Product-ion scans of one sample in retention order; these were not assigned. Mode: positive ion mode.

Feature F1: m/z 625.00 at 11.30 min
strong (>30%): 385.179 376.318 201.047 279.094 427.304 613.401 591.389 496.329 399.309
medium (5-30%): 427.246 443.335 620.411 613.906 301.143 98.962 545.403 553.350 117.092 501.248 487.361 386.182 591.889 133.088 429.262 568.358 396.457 568.024 377.323 100.076

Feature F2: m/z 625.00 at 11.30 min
strong (>30%): 385.179 376.319 279.094 427.304 427.246 201.047 613.401 591.388 399.308 496.328 301.141 443.334
medium (5-30%): 553.349 620.409 591.892 613.904 396.458 98.962 545.400 501.248 386.183 112.114 429.260 100.076 133.087 487.362 568.024 569.377 117.091

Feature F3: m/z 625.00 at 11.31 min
strong (>30%): 385.179 427.246 279.094 427.304 201.047 301.142 613.402 591.389 376.319 399.308 613.904 620.411 496.331
medium (5-30%): 545.404 443.334 591.891 396.457 569.377 98.962 100.077 117.092 501.247 487.360 620.912 429.262 553.347 133.086 621.414

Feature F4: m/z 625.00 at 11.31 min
strong (>30%): 385.179 427.246 427.304 301.142 279.094 201.047 613.403 591.388 399.309 620.412 613.904 545.402 591.893 396.457 443.334 501.248 496.329 569.377
medium (5-30%): 553.348 376.319 100.077 501.376 620.913 98.962 270.281 487.362 133.087 621.406 589.427 112.113 471.330

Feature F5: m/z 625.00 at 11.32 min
strong (>30%): 385.179 427.246 427.304 613.403 201.047 279.094 591.390 301.141 399.308 620.409 545.402 591.892 613.904 569.377 443.334 496.331 396.457 501.250 98.962 501.376 471.330
medium (5-30%): 270.279 609.363 117.091 620.913 100.076 553.346 621.406 495.326 487.359 428.250 133.086 553.685 112.113

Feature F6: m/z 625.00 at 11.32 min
strong (>30%): 279.095 385.178 201.047 427.304 613.402 591.389 427.245 620.411 609.363 399.308 613.903 545.401 591.890 301.142 471.330 501.375 569.374 443.333 98.962 620.911 501.248 396.457 487.360 621.406 100.076 496.328 133.087 481.312 569.880
medium (5-30%): 553.346 270.280 117.091 592.392

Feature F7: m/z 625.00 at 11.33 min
strong (>30%): 613.403 591.390 385.179 279.094 201.047 501.377 427.304 609.363 620.411 471.329 481.315 399.309 569.377 613.904 545.404 591.892 427.247 620.912 501.247 369.299 443.333 569.878 396.457 98.962 133.086 100.076 496.329 487.360 441.322
medium (5-30%): 553.349 621.404 391.329 301.142

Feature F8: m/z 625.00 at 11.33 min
strong (>30%): 481.315 613.402 591.389 279.095 201.047 501.376 471.331 385.179 620.409 569.375 613.906 609.364 545.404 399.310 369.298 591.891 376.319 427.304 620.912 501.248 443.332 441.322 133.087 98.962 515.357 621.402 595.347
medium (5-30%): 487.359 413.324 569.879 117.091 391.331 100.076 496.328 553.346 396.457

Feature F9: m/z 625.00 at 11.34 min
strong (>30%): 481.313 613.402 591.390 501.376 471.329 201.047 369.298 279.094 376.319 620.409 569.376 385.179 545.402 591.892 399.308 613.905 413.324 620.912 515.356 133.088 595.347 609.363 501.247
medium (5-30%): 441.323 443.332 473.339 569.877 457.350 100.076 98.961 621.409 592.391 482.318 553.347 614.404 487.358

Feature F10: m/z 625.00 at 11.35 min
strong (>30%): 481.315 369.298 501.377 376.319 591.389 613.402 201.047 620.410 279.094 413.324 471.331 473.340 569.377 385.179 515.355 545.402 457.351 591.891 613.905 399.309 620.914 595.347 443.336
medium (5-30%): 501.247 569.878 441.320 133.086 621.409 98.962 482.317 100.076 609.363 95.086 592.388 502.381 487.362

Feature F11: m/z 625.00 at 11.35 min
strong (>30%): 369.298 481.314 413.324 501.377 473.340 376.319 457.350 591.390 620.410 515.356 613.402 279.094 569.376 201.047 545.402 471.330 591.892 385.179 399.308 613.906 620.912 569.878
medium (5-30%): 443.334 133.087 595.347 475.339 501.249 98.962 589.430 502.380 482.318 474.343 547.362 621.412 370.303 95.086

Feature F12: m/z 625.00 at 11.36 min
strong (>30%): 473.340 413.324 501.377 457.350 369.298 376.320 591.389 620.412 545.402 279.094 481.314 515.356 613.402 569.375 201.047 475.338 591.891
medium (5-30%): 620.912 613.905 399.308 474.344 589.429 133.087 385.180 621.409 443.334 569.878 471.330 284.296 414.327 501.249 502.382 458.353 98.962 100.076 592.392

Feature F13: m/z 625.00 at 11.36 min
strong (>30%): 457.350 473.340 413.325 501.377 369.298 545.403 591.389 620.410 201.047 279.094 569.377 475.338
medium (5-30%): 515.356 613.402 376.319 474.343 458.355 589.429 133.087 569.878 620.912 591.891 481.315 613.906 502.381 284.296 385.179 414.327 621.409 399.309 443.335 98.962 100.076 501.248 495.328 547.361

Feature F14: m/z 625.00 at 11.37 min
strong (>30%): 457.350 473.340 413.324 501.377 369.298 545.403
medium (5-30%): 591.389 475.338 620.410 569.376 613.402 201.047 458.354 589.429 279.095 474.343 502.381 515.356 133.086 620.912 414.327 284.296 214.217 591.891 569.878 613.905 621.408 559.382 399.309 547.365 385.180 443.334 376.319 546.407 487.358 98.962

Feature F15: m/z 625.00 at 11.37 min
strong (>30%): 457.350 501.377 473.340 413.324 545.403
medium (5-30%): 369.298 620.410 458.353 569.376 591.390 279.094 475.338 589.429 201.047 613.400 502.380 474.343 133.087 214.217 620.911 284.296 414.327 591.892 559.381 569.878 547.365 546.407 443.335 613.904 399.307 385.179 515.355 100.076 296.296 98.962 495.328

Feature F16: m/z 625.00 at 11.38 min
strong (>30%): 457.350 501.376 413.324 473.339 545.402
medium (5-30%): 458.354 369.298 620.409 589.429 569.376 279.094 201.047 591.389 214.217 502.380 475.337 613.402 133.087 620.911 414.328 474.342 284.295 547.362 569.878 613.904 591.890 296.297 443.334 621.410 546.407 399.309 559.383 385.180 98.962 603.408 89.060

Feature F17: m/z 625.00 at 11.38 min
strong (>30%): 457.350 501.376 413.324 473.339 545.402
medium (5-30%): 458.353 620.409 279.095 589.429 201.047 369.298 569.375 502.380 591.389 214.217 620.911 547.363 613.402 133.086 475.337 414.328 569.877 591.891 546.408 621.409 256.263 474.342 443.334 525.348 296.295 613.902 399.307 98.962 89.060 284.295 603.406

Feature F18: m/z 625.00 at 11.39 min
strong (>30%): 457.350 501.377 413.324
medium (5-30%): 545.403 620.409 473.340 458.354 279.095 569.375 201.047 589.428 369.297 502.379 591.389 620.912 547.362 133.086 613.402 214.217 569.878 414.329 621.409 525.349 256.265 546.405 613.905 591.891 385.179 443.333 98.962 399.310 89.060 547.865 278.101 487.359 100.077

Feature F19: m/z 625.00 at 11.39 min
strong (>30%): 457.351 501.376 413.324
medium (5-30%): 545.402 620.411 458.353 279.095 369.298 201.047 569.376 589.429 473.340 620.912 502.381 591.390 547.363 133.087 525.351 613.403 278.101 621.411 569.879 414.328 591.892 547.865 98.962 469.314 443.335 399.309 546.408 89.060 487.360 100.076 613.907 214.217 385.180

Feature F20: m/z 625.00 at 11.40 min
strong (>30%): 457.350 501.377 413.324
medium (5-30%): 545.403 620.410 458.354 369.298 279.095 201.047 569.375 547.362 589.427 591.388 525.351 620.911 502.381 133.087 473.338 469.314 613.403 439.267 278.101 443.334 547.864 569.877 414.328 621.411 591.892 98.962 525.852 546.407 100.076 613.906 89.060 385.180 487.361

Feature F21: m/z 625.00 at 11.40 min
strong (>30%): 457.351 501.376 413.324
medium (5-30%): 369.298 620.409 545.402 439.267 458.354 279.094 201.047 525.350 547.362 569.376 620.912 591.391 589.428 133.086 502.380 469.315 278.101 613.405 569.878 414.328 525.851 547.865 473.339 443.335 621.408 98.962 327.141 614.395 290.192 100.076 546.407 89.060 592.388

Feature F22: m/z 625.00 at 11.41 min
strong (>30%): 457.350 413.325 501.376 439.267
medium (5-30%): 369.298 620.410 545.402 458.354 547.364 525.350 279.094 201.047 620.913 569.376 327.142 589.429 502.381 133.087 591.389 414.328 469.315 525.851 547.865 278.101 613.403 569.878 614.395 621.410 290.191 98.962 440.271 443.334 473.338 592.382 89.060 100.076

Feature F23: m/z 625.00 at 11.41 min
strong (>30%): 457.351 413.324 439.267 501.377 369.298
medium (5-30%): 620.411 525.350 327.142 545.402 547.364 458.354 279.094 201.047 589.430 569.378 620.912 414.328 440.271 525.852 547.865 133.086 591.389 502.380 592.384 614.397 290.191 443.334 98.962 569.879 621.415 469.313 278.102 613.404 100.076 570.371 89.061

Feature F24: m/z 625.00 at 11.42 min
strong (>30%): 439.267 457.350 413.325 501.377 327.142 525.350
medium (5-30%): 369.298 545.402 620.411 458.354 440.271 547.363 279.094 589.429 414.329 201.047 525.853 620.912 133.087 569.375 592.381 547.865 570.370 614.394 502.379 591.389 290.192 621.409 98.962 569.879 443.335 89.060 613.400 425.287 548.361 546.406

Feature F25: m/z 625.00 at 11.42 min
strong (>30%): 439.268 457.351 413.325 501.377 327.142
medium (5-30%): 525.350 440.271 545.404 458.354 369.298 620.411 547.363 414.329 589.429 279.095 525.852 201.047 620.912 547.866 592.382 133.087 570.371 569.376 502.381 591.388 548.359 425.287 443.334 98.962 290.191 569.880 621.416 526.351 614.394 546.406 89.060

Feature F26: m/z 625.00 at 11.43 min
strong (>30%): 439.267 457.350 413.324 501.376
medium (5-30%): 327.142 525.350 440.271 545.402 458.354 547.363 369.298 414.327 525.853 620.410 589.428 279.094 201.047 425.287 620.911 133.086 570.368 502.380 592.379 547.864 548.358 526.349 569.375 443.334 621.411 546.407
weak (<5%): 98.962 290.191 591.389 89.060 570.868 614.394

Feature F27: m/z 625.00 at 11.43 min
strong (>30%): 439.267 457.350 413.324
medium (5-30%): 501.377 525.350 440.270 327.142 545.403 425.288 458.354 525.852 547.363 414.328 620.411 589.429 369.298 201.047 279.094 548.356 133.087 502.380 526.347 570.368 620.911 547.865
weak (<5%): 592.380 89.060 569.375 443.336 621.411 546.406 441.274 98.962 591.390 602.381 570.868

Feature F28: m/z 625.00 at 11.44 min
strong (>30%): 439.267 457.350 413.324
medium (5-30%): 501.377 425.288 525.350 440.271 327.142 545.403 525.852 458.354 547.363 414.327 589.428 620.409 369.298 502.380 201.047 526.348 548.357 279.094 133.087 426.292 620.912 547.865 570.369
weak (<5%): 569.375 443.334 441.274 546.409 89.060 621.408 548.858 98.962 383.206 592.382

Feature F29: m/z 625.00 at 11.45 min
strong (>30%): 439.267 425.288 457.351 413.324
medium (5-30%): 501.376 525.351 440.271 327.142 545.403 525.852 426.291 458.354 547.363 526.347 414.328 620.409 589.429 279.094 502.381 201.047 548.357 369.298 133.088
weak (<5%): 547.865 620.912 441.273 570.369 259.243 526.846 546.406 621.414 443.335 569.374 383.205 98.962 548.856

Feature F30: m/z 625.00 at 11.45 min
strong (>30%): 425.288 439.268 457.351
medium (5-30%): 413.324 426.292 525.351 501.376 440.271 327.142 525.853 545.403 458.354 526.348 620.410 547.363 414.327 589.430 279.094 201.047
weak (<5%): 502.380 548.357 171.138 133.087 369.298 620.913 427.296 547.867 441.274 504.328 425.497 259.243 526.846 609.364 443.334 621.413 411.363

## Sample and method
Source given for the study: cover crops
Run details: method: UPLC T3 column, positive mode, Q-TOF DIA; material: root exudate; setting: hydroponic
Study: CoverCrop RootExudates LCMS/MS DIA
